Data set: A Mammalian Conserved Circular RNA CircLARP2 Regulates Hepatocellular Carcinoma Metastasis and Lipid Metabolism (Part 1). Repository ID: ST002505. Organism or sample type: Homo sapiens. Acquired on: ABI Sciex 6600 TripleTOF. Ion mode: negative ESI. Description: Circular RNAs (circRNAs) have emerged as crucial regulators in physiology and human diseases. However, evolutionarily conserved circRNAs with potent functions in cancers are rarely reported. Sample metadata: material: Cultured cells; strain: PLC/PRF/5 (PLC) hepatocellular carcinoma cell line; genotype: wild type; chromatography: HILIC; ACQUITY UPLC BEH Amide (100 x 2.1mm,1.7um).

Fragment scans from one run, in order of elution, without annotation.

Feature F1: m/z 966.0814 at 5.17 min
141.0137 ... 9%
223.0211 ... 7%
305.0196 ... 49%
387.0204 ... 64%
469.0234 ... 100%
470.0312 ... 6%
551.0283 ... 91%
633.0260 ... 84%
634.0269 ... 6%
638.0526 ... 4%
660.0531 ... 7%
715.0392 ... 28%
742.0418 ... 12%
797.0286 ... 9%

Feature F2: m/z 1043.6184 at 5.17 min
305.0221 ... 25%
387.0231 ... 68%
388.0244 ... 22%
469.0294 ... 53%
470.0312 ... 20%
551.0316 ... 90%
552.0282 ... 60%
633.0260 ... 68%
634.0340 ... 60%
715.0317 ... 86%
716.0391 ... 100%
797.0405 ... 27%
798.0405 ... 34%
880.0454 ... 16%

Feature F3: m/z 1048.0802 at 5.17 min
141.0187 ... 31%
305.0221 ... 39%
387.0148 ... 100%
388.0300 ... 23%
469.0234 ... 65%
470.0251 ... 27%
551.0349 ... 83%
552.0282 ... 61%
633.0225 ... 64%
634.0411 ... 36%
660.0387 ... 22%
715.0317 ... 38%
716.0466 ... 51%
824.0463 ... 40%

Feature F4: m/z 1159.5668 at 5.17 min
305.0221 ... 56%
387.0231 ... 53%
469.0143 ... 42%
469.0356 ... 25%
551.0283 ... 100%
560.0198 ... 20%
633.0225 ... 60%
634.0234 ... 20%
715.0167 ... 42%
716.0203 ... 25%
724.0475 ... 20%
797.0444 ... 31%
879.0494 ... 25%
1134.0360 ... 29%

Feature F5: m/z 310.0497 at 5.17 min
72.0473 ... 3%
74.0263 ... 20%
84.0473 ... 14%
98.0242 ... 3%
104.0316 ... 8%
116.0338 ... 48%
146.0454 ... 100%

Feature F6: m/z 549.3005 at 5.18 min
74.0299 ... 6%
116.0368 ... 9%
146.0454 ... 100%

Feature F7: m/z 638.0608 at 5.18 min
141.0156 ... 23%
146.0437 ... 43%
223.0256 ... 10%
228.0435 ... 100%
229.0483 ... 4%
250.0272 ... 5%
305.0200 ... 11%
310.0493 ... 34%
332.0302 ... 34%
392.0571 ... 15%
414.0416 ... 15%
496.0352 ... 6%

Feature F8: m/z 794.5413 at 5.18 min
141.0173 ... 26%
223.0172 ... 29%
305.0200 ... 100%
387.0209 ... 49%
469.0179 ... 7%

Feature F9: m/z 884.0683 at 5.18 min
141.0189 ... 10%
223.0151 ... 9%
305.0176 ... 48%
387.0237 ... 100%
392.0515 ... 7%
469.0240 ... 43%
474.0585 ... 3%
496.0352 ... 5%
551.0225 ... 35%
556.0507 ... 5%
578.0362 ... 5%
633.0339 ... 14%
660.0468 ... 7%
715.0327 ... 4%

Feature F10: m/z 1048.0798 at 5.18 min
305.0249 ... 33%
387.0264 ... 58%
469.0210 ... 89%
551.0258 ... 76%
556.0574 ... 47%
633.0269 ... 58%
638.0641 ... 45%
660.0432 ... 89%
720.0651 ... 70%
742.0352 ... 99%
802.0557 ... 36%
824.0394 ... 100%
906.0593 ... 40%
988.0571 ... 34%

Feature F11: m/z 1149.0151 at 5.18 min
574.9897 ... 4%
657.0035 ... 11%
738.9991 ... 28%
820.9364 ... 3%
820.9888 ... 80%
821.9835 ... 5%
902.9955 ... 100%
904.0049 ... 5%
984.9987 ... 94%
985.9779 ... 6%
1067.0005 ... 39%

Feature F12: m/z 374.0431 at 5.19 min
45.9940 ... 3%
116.0368 ... 5%
127.9970 ... 4%
128.0352 ... 100%
141.0156 ... 5%
146.0437 ... 15%
210.0339 ... 9%
232.0181 ... 3%

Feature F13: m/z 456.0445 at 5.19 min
128.0002 ... 5%
128.0320 ... 100%
141.0173 ... 4%
210.0401 ... 78%
232.0266 ... 13%

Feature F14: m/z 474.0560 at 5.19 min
116.0353 ... 11%
128.0336 ... 5%
141.0173 ... 5%
146.0471 ... 100%
210.0360 ... 4%
228.0499 ... 37%

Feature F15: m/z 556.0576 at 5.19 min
116.0338 ... 4%
141.0189 ... 25%
146.0437 ... 77%
223.0193 ... 4%
228.0457 ... 100%
250.0316 ... 5%
310.0468 ... 4%
332.0302 ... 22%

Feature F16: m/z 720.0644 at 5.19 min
116.0368 ... 5%
141.0173 ... 33%
146.0420 ... 29%
223.0151 ... 8%
228.0520 ... 100%
305.0225 ... 18%
310.0542 ... 23%
332.0277 ... 13%
387.0181 ... 8%
392.0543 ... 23%
414.0302 ... 39%
474.0585 ... 9%
496.0321 ... 14%
578.0430 ... 4%

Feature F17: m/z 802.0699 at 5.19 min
141.0156 ... 28%
146.0471 ... 15%
223.0130 ... 33%
228.0435 ... 86%
305.0249 ... 32%
310.0542 ... 50%
332.0251 ... 12%
387.0237 ... 26%
392.0515 ... 72%
414.0387 ... 100%
474.0524 ... 65%
496.0352 ... 47%
556.0474 ... 25%
578.0430 ... 47%

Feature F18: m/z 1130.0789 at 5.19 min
141.0156 ... 7%
223.0193 ... 5%
305.0151 ... 27%
387.0181 ... 50%
469.0240 ... 45%
551.0323 ... 83%
633.0339 ... 62%
715.0327 ... 100%
716.0363 ... 5%
742.0352 ... 8%
797.0375 ... 34%
802.0637 ... 5%
879.0381 ... 17%
906.0551 ... 12%

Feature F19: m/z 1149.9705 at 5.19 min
469.0270 ... 8%
551.0225 ... 13%
633.0233 ... 18%
715.0214 ... 21%
715.0590 ... 15%
740.0041 ... 18%
821.0210 ... 31%
822.0037 ... 73%
879.0507 ... 8%
903.0081 ... 41%
904.0134 ... 84%
985.0074 ... 28%
986.0043 ... 100%
1067.9922 ... 31%

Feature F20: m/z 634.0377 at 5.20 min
59.0133 ... 3%
141.0154 ... 100%
142.0217 ... 20%
223.0190 ... 38%
224.0231 ... 15%
305.0196 ... 47%
306.0241 ... 35%
387.0231 ... 6%
388.0300 ... 8%

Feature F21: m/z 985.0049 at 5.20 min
305.0196 ... 16%
387.0231 ... 37%
410.9845 ... 8%
469.0233 ... 18%
492.9911 ... 8%
551.0283 ... 14%
574.9855 ... 24%
633.0331 ... 5%
656.9918 ... 58%
738.9905 ... 100%
739.9954 ... 4%
820.9957 ... 63%
821.9985 ... 4%
902.9942 ... 13%

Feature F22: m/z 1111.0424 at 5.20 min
328.9822 ... 12%
410.9931 ... 22%
469.0203 ... 15%
492.9911 ... 12%
574.9956 ... 63%
619.0127 ... 15%
633.0402 ... 21%
656.9774 ... 75%
701.0149 ... 15%
738.9981 ... 100%
783.0396 ... 19%
821.0037 ... 62%
865.0122 ... 15%
903.0322 ... 15%

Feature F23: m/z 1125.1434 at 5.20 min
305.0221 ... 4%
387.0231 ... 8%
469.0264 ... 15%
551.0283 ... 21%
633.0331 ... 68%
715.0317 ... 58%
797.0364 ... 100%
798.0444 ... 4%
879.0369 ... 35%
961.0443 ... 27%
1043.0474 ... 5%

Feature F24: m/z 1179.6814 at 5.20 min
141.0171 ... 20%
305.0269 ... 26%
387.0231 ... 43%
469.0264 ... 50%
551.0184 ... 49%
633.0295 ... 100%
715.0317 ... 76%
716.0428 ... 12%
797.0404 ... 97%
798.0602 ... 9%
879.0411 ... 41%
961.0356 ... 33%
1043.0565 ... 18%
1125.0397 ... 10%

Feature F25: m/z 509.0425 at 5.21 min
59.0133 ... 16%
141.0171 ... 100%
181.0103 ... 5%
223.0190 ... 16%
263.0156 ... 3%
305.0221 ... 8%

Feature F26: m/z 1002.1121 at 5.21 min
141.0137 ... 26%
223.0210 ... 22%
305.0196 ... 62%
387.0203 ... 100%
469.0203 ... 79%
551.0283 ... 90%
552.0248 ... 13%
633.0331 ... 93%
634.0233 ... 12%
715.0280 ... 86%
716.0353 ... 11%
797.0325 ... 68%
879.0244 ... 42%
961.0399 ... 32%

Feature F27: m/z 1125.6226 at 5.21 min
305.0196 ... 22%
387.0259 ... 37%
469.0233 ... 44%
551.0283 ... 45%
552.0314 ... 17%
633.0295 ... 82%
634.0375 ... 57%
715.0355 ... 70%
716.0391 ... 51%
797.0285 ... 61%
798.0444 ... 100%
879.0411 ... 23%
880.0329 ... 34%
962.0464 ... 28%

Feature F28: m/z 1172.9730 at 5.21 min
387.0121 ... 29%
469.0264 ... 32%
551.0349 ... 44%
633.0295 ... 71%
634.0375 ... 40%
715.0392 ... 40%
716.0240 ... 33%
797.0245 ... 55%
798.0364 ... 56%
926.9527 ... 48%
962.0595 ... 24%
1008.9639 ... 100%
1090.9579 ... 85%
1172.9812 ... 65%

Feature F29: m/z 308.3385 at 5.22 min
59.0155 ... 100%
60.0214 ... 80%
61.0205 ... 100%
61.9936 ... 20%
62.0246 ... 60%
141.0205 ... 40%
142.0100 ... 20%
142.0251 ... 20%
143.0266 ... 20%
144.0214 ... 20%

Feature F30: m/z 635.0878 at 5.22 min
59.0144 ... 3%
141.0155 ... 100%
142.0201 ... 21%
143.0215 ... 22%
223.0170 ... 33%
224.0232 ... 11%
225.0254 ... 20%
305.0197 ... 34%
306.0267 ... 13%
307.0231 ... 32%
328.9850 ... 4%
387.0205 ... 5%
388.0329 ... 3%
389.0272 ... 8%

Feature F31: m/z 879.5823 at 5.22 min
141.0171 ... 23%
223.0170 ... 16%
305.0197 ... 55%
306.0243 ... 11%
387.0233 ... 100%
388.0274 ... 40%
469.0266 ... 49%
470.0284 ... 27%
551.0286 ... 31%
552.0317 ... 32%
633.0263 ... 13%
634.0272 ... 17%
715.0283 ... 5%
716.0281 ... 5%

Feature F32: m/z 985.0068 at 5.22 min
305.0222 ... 10%
387.0205 ... 18%
410.9847 ... 6%
469.0236 ... 25%
492.9820 ... 8%
551.0352 ... 14%
574.9790 ... 20%
633.0334 ... 23%
656.9957 ... 51%
715.0320 ... 7%
738.9908 ... 100%
739.9882 ... 4%
820.9960 ... 55%
902.9904 ... 10%

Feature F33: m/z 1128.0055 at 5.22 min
387.0178 ... 19%
469.0266 ... 33%
551.0286 ... 33%
633.0298 ... 75%
636.0385 ... 21%
715.0358 ... 62%
716.0356 ... 17%
718.0298 ... 24%
797.0369 ... 100%
798.0408 ... 20%
799.0295 ... 24%
800.0386 ... 41%
879.0248 ... 24%
961.0404 ... 29%

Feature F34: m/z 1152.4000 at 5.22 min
141.0155 ... 32%
223.0233 ... 15%
305.0222 ... 75%
387.0205 ... 100%
469.0175 ... 63%
551.0187 ... 68%
633.0298 ... 67%
715.0283 ... 57%
797.0329 ... 43%
879.0623 ... 32%
961.0404 ... 36%
987.9899 ... 18%
1043.0570 ... 27%
1125.0355 ... 16%

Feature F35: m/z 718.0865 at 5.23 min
141.0188 ... 100%
142.0167 ... 32%
223.0149 ... 54%
224.0169 ... 32%
225.0212 ... 42%
305.0222 ... 96%
306.0193 ... 89%
307.0206 ... 87%
308.0210 ... 45%
328.9773 ... 47%
388.0219 ... 58%
389.0244 ... 57%
390.0284 ... 46%
410.9762 ... 49%

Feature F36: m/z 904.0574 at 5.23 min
328.9748 ... 6%
410.9790 ... 46%
411.9823 ... 24%
492.9820 ... 24%
493.9902 ... 28%
574.9891 ... 53%
575.9903 ... 70%
656.9957 ... 39%
657.9901 ... 100%
658.9925 ... 9%
738.9947 ... 21%
739.9919 ... 69%
741.0090 ... 8%
821.9948 ... 17%

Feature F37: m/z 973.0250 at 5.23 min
141.0171 ... 56%
223.0211 ... 35%
305.0197 ... 100%
387.0233 ... 96%
469.0358 ... 55%
551.0286 ... 41%
633.0369 ... 19%
656.9885 ... 9%
715.0358 ... 11%
738.9947 ... 27%
739.9996 ... 15%
820.9880 ... 33%
902.9989 ... 58%
904.0041 ... 8%

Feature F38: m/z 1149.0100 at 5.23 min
656.9849 ... 8%
738.9870 ... 21%
820.9920 ... 77%
822.0029 ... 3%
902.9989 ... 85%
904.0125 ... 5%
984.9977 ... 100%
986.0035 ... 6%
1067.0133 ... 26%
1149.0004 ... 4%

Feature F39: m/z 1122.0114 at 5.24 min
387.0210 ... 37%
469.0211 ... 37%
469.0394 ... 37%
551.0259 ... 37%
633.0341 ... 37%
715.0142 ... 37%
794.0139 ... 37%
794.9724 ... 37%
876.0456 ... 55%
876.9400 ... 55%
876.9650 ... 55%
958.0557 ... 92%
958.9518 ... 100%
1040.9718 ... 92%

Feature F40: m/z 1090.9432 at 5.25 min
141.0173 ... 6%
223.0172 ... 7%
305.0250 ... 40%
387.0210 ... 76%
469.0242 ... 100%
551.0325 ... 80%
633.0306 ... 100%
634.0386 ... 6%
715.0292 ... 30%
762.9533 ... 12%
797.0378 ... 10%
844.9720 ... 19%
926.9586 ... 38%
1008.9522 ... 24%

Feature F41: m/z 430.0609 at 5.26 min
59.0166 ... 10%
99.0018 ... 3%
102.0547 ... 73%
141.0189 ... 75%
184.0573 ... 100%
185.0595 ... 3%

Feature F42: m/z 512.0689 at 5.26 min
59.0166 ... 5%
102.0604 ... 20%
141.0172 ... 49%
142.0251 ... 5%
184.0612 ... 100%
266.0623 ... 5%

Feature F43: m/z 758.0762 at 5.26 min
141.0139 ... 46%
184.0592 ... 63%
223.0212 ... 41%
266.0577 ... 44%
305.0223 ... 61%
306.0269 ... 8%
306.0342 ... 8%
307.0257 ... 8%
348.0627 ... 100%
387.0262 ... 51%
389.0246 ... 8%
430.0705 ... 72%
431.0560 ... 8%
512.0538 ... 21%

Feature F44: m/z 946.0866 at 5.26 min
223.0233 ... 63%
305.0248 ... 78%
348.0601 ... 63%
387.0179 ... 100%
430.0589 ... 63%
454.0695 ... 47%
455.0011 ... 47%
469.0299 ... 78%
512.0696 ... 47%
537.0151 ... 47%
618.0697 ... 92%
619.0132 ... 93%
633.0301 ... 47%
700.9857 ... 63%

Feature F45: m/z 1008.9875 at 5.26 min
305.0199 ... 18%
387.0152 ... 18%
434.9565 ... 18%
469.0086 ... 18%
551.0156 ... 18%
633.0372 ... 37%
633.0654 ... 18%
680.9230 ... 18%
680.9707 ... 48%
715.0361 ... 28%
762.9294 ... 74%
797.0292 ... 37%
844.9387 ... 100%
926.9750 ... 89%

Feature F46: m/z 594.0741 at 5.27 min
59.0177 ... 4%
141.0189 ... 62%
142.0235 ... 4%
184.0612 ... 100%
185.0595 ... 4%
223.0254 ... 9%
266.0692 ... 14%
305.0297 ... 9%
307.0257 ... 5%
348.0654 ... 18%

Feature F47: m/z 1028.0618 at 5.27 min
387.0152 ... 60%
537.0183 ... 60%
551.0123 ... 60%
551.0552 ... 60%
575.0029 ... 60%
618.0801 ... 80%
633.0266 ... 100%
700.0671 ... 100%
701.0155 ... 100%
782.0341 ... 80%
782.0458 ... 80%
783.0206 ... 100%
864.0338 ... 80%
864.0793 ... 80%

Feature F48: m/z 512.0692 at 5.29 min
59.0155 ... 3%
102.0574 ... 19%
141.0154 ... 44%
184.0572 ... 100%
266.0598 ... 6%

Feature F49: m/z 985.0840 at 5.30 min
410.9818 ... 10%
492.9850 ... 8%
574.9924 ... 25%
656.9919 ... 56%
657.9863 ... 4%
738.9983 ... 100%
739.9956 ... 6%
820.9999 ... 57%
821.9987 ... 5%
903.0029 ... 13%

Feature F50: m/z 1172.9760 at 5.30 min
410.9789 ... 7%
492.9850 ... 10%
574.9856 ... 30%
656.9955 ... 41%
738.9983 ... 43%
762.9600 ... 10%
820.9958 ... 39%
844.9504 ... 15%
902.9944 ... 9%
926.9487 ... 37%
1008.9730 ... 100%
1009.9686 ... 9%
1090.9628 ... 99%
1091.9562 ... 10%

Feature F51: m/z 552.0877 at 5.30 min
59.0143 ... 6%
141.0168 ... 100%
142.0214 ... 40%
223.0186 ... 18%
224.0227 ... 13%
305.0240 ... 7%
306.0236 ... 9%

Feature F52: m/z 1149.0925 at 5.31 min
574.9913 ... 3%
656.9943 ... 5%
738.9893 ... 20%
820.9943 ... 68%
821.9891 ... 6%
902.9969 ... 86%
904.0021 ... 5%
985.0045 ... 100%
986.0146 ... 7%
1066.9972 ... 23%

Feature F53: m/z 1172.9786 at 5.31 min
141.0152 ... 5%
223.0228 ... 5%
738.9778 ... 10%
762.9391 ... 7%
820.9983 ... 16%
844.9733 ... 31%
903.0265 ... 18%
926.9512 ... 40%
984.9868 ... 22%
1008.9577 ... 100%
1009.9578 ... 10%
1010.0024 ... 7%
1090.9607 ... 79%
1172.9745 ... 55%

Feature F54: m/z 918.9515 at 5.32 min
141.0185 ... 30%
223.0165 ... 21%
305.0191 ... 77%
387.0225 ... 100%
410.9810 ... 21%
469.0256 ... 86%
492.9809 ... 19%
551.0208 ... 76%
574.9879 ... 31%
633.0284 ... 74%
656.9871 ... 44%
715.0380 ... 58%
738.9930 ... 23%
797.0470 ... 35%

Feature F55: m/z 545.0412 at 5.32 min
135.0317 ... 18%
141.0138 ... 11%
217.0022 ... 100%
217.0312 ... 18%
239.0065 ... 4%
246.9836 ... 74%
298.9982 ... 18%
321.0235 ... 4%
328.9800 ... 35%
329.9849 ... 4%
381.0125 ... 7%
410.9763 ... 4%

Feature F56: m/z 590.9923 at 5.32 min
59.0144 ... 4%
141.0172 ... 100%
216.9939 ... 6%
223.0191 ... 40%
246.9769 ... 8%
263.0136 ... 10%
285.0483 ... 10%
299.0055 ... 4%
305.0223 ... 21%
327.0078 ... 4%
328.9774 ... 6%
345.0023 ... 8%
367.0505 ... 4%
387.0151 ... 6%

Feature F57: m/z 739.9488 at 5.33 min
141.0172 ... 5%
246.9813 ... 7%
328.9825 ... 75%
329.9849 ... 25%
410.9877 ... 100%
411.9853 ... 84%
412.9927 ... 6%
492.9915 ... 24%
493.9841 ... 37%
574.9961 ... 10%
575.9972 ... 23%
657.9976 ... 4%

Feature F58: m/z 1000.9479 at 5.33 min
305.0272 ... 23%
328.9825 ... 29%
387.0207 ... 36%
410.9877 ... 87%
469.0237 ... 20%
492.9852 ... 54%
551.0320 ... 20%
574.9860 ... 100%
633.0442 ... 27%
656.9923 ... 52%
715.0474 ... 33%
738.9949 ... 35%
797.0331 ... 22%
821.0084 ... 20%

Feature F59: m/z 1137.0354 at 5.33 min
141.0155 ... 30%
223.0170 ... 16%
305.0174 ... 92%
387.0234 ... 100%
469.0268 ... 65%
551.0255 ... 78%
633.0300 ... 86%
715.0399 ... 57%
797.0292 ... 31%
821.0004 ... 19%
879.0293 ... 17%
879.0626 ... 20%
985.0201 ... 51%
1067.0045 ... 41%

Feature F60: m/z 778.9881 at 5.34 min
59.0133 ... 4%
141.0172 ... 18%
223.0149 ... 4%
305.0223 ... 5%
328.9825 ... 30%
410.9849 ... 100%
450.9698 ... 5%
492.9821 ... 29%
532.9785 ... 7%
574.9658 ... 5%
574.9961 ... 15%
575.9972 ... 5%
614.9854 ... 7%
762.9565 ... 10%
